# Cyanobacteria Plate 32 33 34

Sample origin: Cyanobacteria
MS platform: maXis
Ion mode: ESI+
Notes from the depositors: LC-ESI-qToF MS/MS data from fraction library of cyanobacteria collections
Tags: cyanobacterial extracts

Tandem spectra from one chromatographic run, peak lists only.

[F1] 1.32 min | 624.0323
622.0269:100 540.0067:11 393.9686:10 477.9969:8 475.9903:6 415.9774:5 248.9170:5 560.0323:4 371.9674:4 478.9895:4 455.9821:4 391.9792:4 351.9588:4 289.9392:4 373.9594:3 246.9244:3 558.0183:3 413.9812:3 247.9314:3 624.0302:2

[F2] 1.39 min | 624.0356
622.0280:100 393.9683:15 540.0021:14 413.9780:11 475.9909:8 624.0266:6 246.9180:5 455.9890:5 391.9770:4 331.9494:4 477.9869:4 558.0137:4 243.9425:3 395.9676:3 333.9471:3 541.0031:3 351.9571:3 311.9496:3 373.9642:3 289.9431:3 247.9309:3 396.9661:3 245.9350:2 415.9758:2 337.1186:2

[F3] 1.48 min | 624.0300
622.0278:100 540.0057:16 393.9680:14 351.9596:9 413.9774:9 477.9914:6 455.9949:6 475.9958:5 558.0188:5 415.9664:5 624.0223:4 329.9592:4 254.9295:4 395.9687:4 291.9357:4 331.9598:4 167.9978:4 394.9712:4 289.9414:4 288.9357:3 354.9560:3 287.9522:3 478.9854:3 353.9573:3 269.9380:3 333.9501:3 391.9692:2

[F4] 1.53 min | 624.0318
622.0281:100 540.0037:14 477.9929:12 475.9928:9 331.9506:8 455.9822:6 393.9716:5 558.0182:5 413.9763:5 269.9328:5 309.9558:4 457.9911:4 191.9535:4 622.1171:4 624.0255:4 351.9549:4 290.9250:3 308.9403:3 391.9758:3 414.9741:3 289.9414:3 333.9519:3 125.9894:3 353.9608:3 602.0316:3

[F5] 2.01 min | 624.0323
622.0296:100 540.0073:10 393.9651:8 475.9927:6 331.9556:6 415.9666:6 477.9887:5 558.0140:5 541.0039:4 520.0021:3 352.9515:3 290.9208:3 349.9647:3 311.9416:3 287.9464:3 269.9415:3 351.9640:3 413.9758:3 478.9763:3 455.9930:3 247.9342:3 289.9409:2 329.9548:2 167.9998:2

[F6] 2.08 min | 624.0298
622.0278:100 540.0073:14 475.9936:10 477.9864:8 393.9675:7 415.9706:7 558.0179:6 245.9360:5 331.9460:5 457.9854:4 289.9439:4 353.9564:4 370.9560:4 351.9524:3 329.9532:3 203.9883:3 248.9266:3 559.0311:3 246.9146:3 292.9316:3 371.9672:3 252.9353:3 416.9621:3 413.9779:3 311.9481:3

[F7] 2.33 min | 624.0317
622.0267:100 540.0044:13 455.9852:11 475.9955:8 558.0162:8 477.9982:7 413.9783:5 395.9681:5 624.0366:5 289.9409:5 334.9442:4 393.9654:3 274.9257:3 292.9203:3 373.9535:3 351.9550:3 353.9613:3 331.9608:3 245.9414:3 333.9476:3 541.0067:3 186.9667:3 415.9630:3 457.9854:3 435.9774:2 414.9697:2

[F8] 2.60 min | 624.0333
622.0289:100 540.0031:14 413.9745:12 393.9725:11 558.0154:10 475.9939:10 477.9855:9 455.9893:8 395.9681:6 311.9493:5 331.9544:5 254.9263:5 351.9690:4 248.9154:4 373.9630:4 391.9873:4 559.0247:3 329.9614:3 292.9332:3 520.0773:3 125.9900:3 621.9199:3

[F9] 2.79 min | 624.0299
622.0280:100 540.0063:15 393.9709:12 477.9860:9 624.0347:7 415.9713:6 352.9507:4 290.9261:4 353.9563:4 287.9504:4 413.9759:4 519.9860:4 414.9815:4 248.9814:3 558.0197:3 331.9557:3 373.9549:3 457.9882:3 292.9376:3 267.9404:3

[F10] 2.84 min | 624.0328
622.0284:100 540.0066:16 477.9846:12 475.9878:9 415.9716:8 455.9915:7 265.9451:6 351.9636:5 541.0193:5 413.9728:4 292.9202:4 352.9413:4 393.9724:3 331.9536:3 287.9492:3 622.1193:3 309.9501:3 558.0196:3 289.9464:3 349.9686:3

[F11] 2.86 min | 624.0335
622.0278:100 540.0068:24 558.0215:11 393.9667:10 475.9983:9 477.9914:6 351.9579:6 352.9459:5 290.9268:5 415.9740:4 266.9900:4 333.9552:4 353.9609:4 269.9421:4 455.9888:4 413.9764:3

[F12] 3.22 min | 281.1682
203.1039:100 221.1155:19 204.1051:14 203.1375:7 279.1913:6

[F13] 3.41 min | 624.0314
622.0273:100 540.0080:13 475.9961:9 558.0132:7 393.9686:6 477.9856:6 455.9865:6 351.9682:4 245.9347:4 337.1044:4 624.0314:4 291.9366:4 415.9732:3 269.9339:3 391.9767:3 349.9623:3 457.9773:3 541.0139:3 247.9353:3

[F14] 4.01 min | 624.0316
622.0291:100 540.0071:11 558.0113:9 351.9626:6 455.9897:6 477.9926:6 287.9497:6 415.9861:6 475.9915:5 333.9487:4 206.9707:4 393.9695:4 391.9728:4 331.9561:4 622.1429:3 286.9352:3 334.9636:3 349.9662:3 373.9635:3 414.9577:3 457.9845:3

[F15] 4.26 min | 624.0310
622.0291:100 540.0015:15 457.9877:9 624.0364:9 477.9848:8 393.9730:8 351.9594:6 331.9535:6 475.9988:5 455.9890:5 309.9483:5 373.9674:4 395.9591:4 558.0153:4 245.9337:4 541.0065:4 243.9370:4 415.9734:4

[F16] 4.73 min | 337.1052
337.1041:100 187.0011:10

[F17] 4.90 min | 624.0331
622.0300:100 331.9572:15 540.0025:12 393.9710:8 413.9733:6 477.9879:6 558.0131:6 541.0113:5 267.9384:4 457.9778:4 475.9934:4 309.9497:4 415.9663:3 373.9620:3 478.0685:3

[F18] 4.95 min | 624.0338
622.0269:100 540.0027:14 393.9691:13 477.9918:12 558.0135:10 455.9911:8 413.9756:7 391.9686:7 168.0044:6 351.9582:6 331.9526:6 475.9846:5 415.9709:5 457.9841:5 311.0004:5 559.0209:5 290.9298:4 353.9513:3

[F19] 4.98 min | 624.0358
622.0305:100 413.9828:11 540.0067:10 541.0040:10 558.0224:9 475.9936:9 393.9710:9 457.9841:8 477.9982:7 351.9633:7 455.9869:6 331.9644:5 329.9586:5 292.9137:5 354.9432:5 332.9433:4 269.9332:4

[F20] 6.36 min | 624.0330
622.0280:100 475.9991:12 413.9826:12 624.0291:9 455.9814:8 290.9270:8 393.9715:8 558.0186:8 540.0021:8 411.9835:6 559.0245:6 478.9726:5 331.9503:5 337.1038:5 125.9934:5 477.9902:5 415.9730:4

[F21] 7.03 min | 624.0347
622.0294:100 455.9835:17 540.0027:14 477.9911:14 393.9701:11 457.9821:10 413.9803:9 349.9621:9 290.9223:7 541.0119:7 475.9893:7 331.9536:7 391.9697:7 274.9341:7 558.0125:7 311.9531:6 351.9644:5

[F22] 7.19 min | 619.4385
287.9471:100 455.9838:95 311.9442:94 289.9455:86 540.0028:82 558.0273:60 619.4343:60 351.9581:49

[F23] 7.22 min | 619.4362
540.0128:100 477.9899:97 475.9880:74 393.9723:65 125.9890:52 269.9330:51 289.9351:49 415.9646:49 558.0151:37 301.1470:36 247.9282:35 540.0822:35 331.9572:34 248.9141:34

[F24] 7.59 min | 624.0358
622.0280:100 540.0084:19 622.1094:12 325.2136:7 455.9810:6 624.0345:5 391.9688:5 477.9890:4

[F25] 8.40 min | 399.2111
399.2113:100 379.0106:5

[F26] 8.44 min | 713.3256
399.2102:100 400.2120:20 401.2087:12 337.1003:7 338.1154:6 156.1402:4

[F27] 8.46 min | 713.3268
399.2115:100 400.2138:30 401.2089:19 337.1014:6 399.2945:3 402.2082:3 399.1435:3 243.0740:3

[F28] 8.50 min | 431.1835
431.1823:100 226.9574:4

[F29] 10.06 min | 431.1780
431.1784:100 416.1500:11 415.1485:6 381.2660:5 429.2265:4

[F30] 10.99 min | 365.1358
365.1353:100 306.1535:10 243.0965:8

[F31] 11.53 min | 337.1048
337.1046:100 268.1126:11
